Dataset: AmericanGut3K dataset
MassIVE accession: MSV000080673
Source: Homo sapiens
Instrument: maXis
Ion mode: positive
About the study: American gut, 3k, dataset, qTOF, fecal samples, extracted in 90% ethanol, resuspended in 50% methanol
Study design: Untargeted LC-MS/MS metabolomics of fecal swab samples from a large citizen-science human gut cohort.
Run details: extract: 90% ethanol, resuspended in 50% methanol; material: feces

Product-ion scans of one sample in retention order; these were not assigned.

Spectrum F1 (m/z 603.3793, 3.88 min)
• m_z:89.0606 I:102
• m_z:133.0845 I:120
• m_z:144.0778 I:32
• m_z:177.1104 I:72
• m_z:189.1182 I:22
• m_z:215.1286 I:999
• m_z:216.1296 I:101
• m_z:221.1446 I:38
• m_z:241.1445 I:48
• m_z:259.1549 I:188
• m_z:303.1773 I:72
• m_z:347.2101 I:43
• m_z:435.2576 I:22
• m_z:555.2391 I:28
• m_z:567.3359 I:142
• m_z:568.3394 I:28
• m_z:585.3448 I:171
• m_z:586.3502 I:32
• m_z:600.0132 I:23
• m_z:601.3266 I:33
• m_z:601.6650 I:43
• m_z:603.3796 I:175

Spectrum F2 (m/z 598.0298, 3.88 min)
• m_z:89.0594 I:757
• m_z:102.0662 I:122
• m_z:124.0819 I:189
• m_z:133.0855 I:605
• m_z:155.1016 I:216
• m_z:177.1115 I:225
• m_z:188.1034 I:255
• m_z:215.1273 I:999
• m_z:221.1381 I:215
• m_z:222.1272 I:80
• m_z:232.1297 I:90
• m_z:239.7908 I:101
• m_z:259.1581 I:107
• m_z:303.1742 I:90
• m_z:433.1060 I:75
• m_z:461.4796 I:73
• m_z:590.7171 I:93
• m_z:592.3501 I:73
• m_z:592.6943 I:122
• m_z:594.0214 I:94
• m_z:595.3407 I:176
• m_z:596.3561 I:161

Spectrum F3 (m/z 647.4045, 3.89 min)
• m_z:89.0597 I:62
• m_z:125.1006 I:24
• m_z:133.0848 I:96
• m_z:135.0923 I:24
• m_z:177.1112 I:53
• m_z:197.1192 I:37
• m_z:215.1279 I:999
• m_z:216.1303 I:133
• m_z:241.1417 I:48
• m_z:259.1527 I:158
• m_z:285.1698 I:37
• m_z:303.1781 I:112
• m_z:304.1837 I:28
• m_z:347.2086 I:64
• m_z:348.2179 I:28
• m_z:391.2267 I:22
• m_z:435.2583 I:20
• m_z:611.3649 I:73
• m_z:612.3677 I:43
• m_z:629.3759 I:123
• m_z:630.3793 I:38
• m_z:647.4072 I:220

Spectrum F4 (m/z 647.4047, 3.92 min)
• m_z:89.0609 I:61
• m_z:125.0953 I:34
• m_z:133.0854 I:93
• m_z:177.1124 I:37
• m_z:189.1047 I:39
• m_z:201.0849 I:30
• m_z:215.1269 I:999
• m_z:216.1370 I:73
• m_z:221.1405 I:63
• m_z:241.1390 I:54
• m_z:259.1547 I:153
• m_z:260.1560 I:42
• m_z:303.1822 I:161
• m_z:304.1836 I:32
• m_z:347.2102 I:42
• m_z:391.2286 I:30
• m_z:611.3613 I:72
• m_z:612.3592 I:68
• m_z:629.3730 I:204
• m_z:630.3727 I:46
• m_z:644.0560 I:39
• m_z:647.4033 I:251

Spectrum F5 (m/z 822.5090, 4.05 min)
• m_z:77.9572 I:44
• m_z:133.0838 I:150
• m_z:139.0777 I:70
• m_z:141.0901 I:64
• m_z:155.0719 I:67
• m_z:177.1090 I:48
• m_z:180.1055 I:55
• m_z:215.1279 I:999
• m_z:216.1269 I:97
• m_z:218.9368 I:51
• m_z:240.9673 I:43
• m_z:259.1531 I:122
• m_z:265.1459 I:44
• m_z:299.1671 I:44
• m_z:303.1755 I:123
• m_z:347.2020 I:109
• m_z:391.2298 I:50
• m_z:606.0892 I:44
• m_z:791.7166 I:44
• m_z:805.4951 I:46
• m_z:812.7214 I:52
• m_z:822.5143 I:542

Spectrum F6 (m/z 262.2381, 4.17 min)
• m_z:86.0596 I:57
• m_z:123.0789 I:81
• m_z:167.0564 I:59
• m_z:183.1701 I:49
• m_z:187.0802 I:54
• m_z:189.0754 I:62
• m_z:198.9644 I:52
• m_z:199.1720 I:69
• m_z:202.0821 I:101
• m_z:213.8855 I:39
• m_z:214.2176 I:418
• m_z:216.0950 I:57
• m_z:221.1630 I:81
• m_z:227.2176 I:76
• m_z:230.0164 I:118
• m_z:231.1131 I:74
• m_z:243.1810 I:62
• m_z:245.1286 I:52
• m_z:245.1531 I:59
• m_z:248.0466 I:59
• m_z:250.7446 I:111
• m_z:262.2397 I:999

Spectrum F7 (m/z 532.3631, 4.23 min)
• m_z:88.0381 I:142
• m_z:98.0955 I:30
• m_z:116.1060 I:24
• m_z:133.0842 I:90
• m_z:144.1017 I:638
• m_z:145.1023 I:46
• m_z:201.0906 I:24
• m_z:215.1261 I:32
• m_z:223.1417 I:23
• m_z:225.1272 I:22
• m_z:262.1581 I:22
• m_z:326.2565 I:27
• m_z:338.1822 I:24
• m_z:371.2689 I:33
• m_z:372.2412 I:23
• m_z:389.2776 I:25
• m_z:401.2678 I:22
• m_z:509.2393 I:37
• m_z:512.3066 I:24
• m_z:529.1295 I:30
• m_z:530.3402 I:45
• m_z:532.3621 I:999

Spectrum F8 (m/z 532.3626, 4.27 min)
• m_z:88.0379 I:190
• m_z:89.0412 I:21
• m_z:89.0605 I:31
• m_z:116.1061 I:62
• m_z:133.0856 I:53
• m_z:143.1062 I:611
• m_z:144.1020 I:733
• m_z:145.1035 I:35
• m_z:159.1225 I:21
• m_z:187.1290 I:24
• m_z:275.1801 I:24
• m_z:294.1748 I:23
• m_z:325.2425 I:21
• m_z:389.2736 I:22
• m_z:395.3472 I:23
• m_z:463.2406 I:23
• m_z:481.2379 I:22
• m_z:513.3282 I:121
• m_z:514.3141 I:23
• m_z:529.2679 I:24
• m_z:530.3514 I:263
• m_z:532.3649 I:999

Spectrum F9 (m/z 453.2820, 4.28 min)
• m_z:109.0997 I:72
• m_z:131.0824 I:84
• m_z:155.0717 I:79
• m_z:175.1560 I:74
• m_z:177.1102 I:205
• m_z:193.1212 I:91
• m_z:220.9380 I:72
• m_z:231.0432 I:72
• m_z:231.9689 I:84
• m_z:309.1771 I:72
• m_z:317.0344 I:67
• m_z:318.1824 I:86
• m_z:335.2282 I:89
• m_z:337.1638 I:74
• m_z:342.8110 I:86
• m_z:363.2307 I:81
• m_z:367.0962 I:69
• m_z:371.2223 I:67
• m_z:392.0901 I:67
• m_z:393.2193 I:64
• m_z:445.0341 I:74
• m_z:453.2870 I:999

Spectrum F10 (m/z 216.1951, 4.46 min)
• m_z:99.1173 I:93
• m_z:156.1757 I:93
• m_z:164.9735 I:129
• m_z:174.1871 I:999
• m_z:175.1862 I:83
• m_z:193.0959 I:80
• m_z:197.1961 I:63
• m_z:198.1872 I:183
• m_z:206.1287 I:73
• m_z:216.1929 I:591

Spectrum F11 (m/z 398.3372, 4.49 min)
• m_z:133.9716 I:62
• m_z:139.1107 I:57
• m_z:145.0976 I:72
• m_z:147.1131 I:49
• m_z:171.1115 I:59
• m_z:179.0786 I:62
• m_z:189.1248 I:64
• m_z:225.0663 I:54
• m_z:226.1406 I:82
• m_z:246.0773 I:84
• m_z:249.1820 I:69
• m_z:253.8943 I:79
• m_z:269.1888 I:57
• m_z:277.1477 I:62
• m_z:291.1887 I:54
• m_z:335.9282 I:87
• m_z:337.1594 I:126
• m_z:342.1748 I:69
• m_z:381.0908 I:54
• m_z:387.0032 I:64
• m_z:396.2856 I:67
• m_z:398.3411 I:999

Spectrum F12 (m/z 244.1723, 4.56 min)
• m_z:124.0846 I:58
• m_z:130.0628 I:95
• m_z:146.0941 I:106
• m_z:158.1657 I:55
• m_z:159.0693 I:99
• m_z:160.0708 I:75
• m_z:165.0913 I:75
• m_z:169.0984 I:106
• m_z:172.0767 I:75
• m_z:175.0305 I:85
• m_z:181.1011 I:75
• m_z:183.0693 I:72
• m_z:189.0920 I:78
• m_z:203.0537 I:68
• m_z:207.1173 I:106
• m_z:215.0816 I:92
• m_z:216.0619 I:116
• m_z:226.1812 I:126
• m_z:235.0888 I:72
• m_z:244.1717 I:999
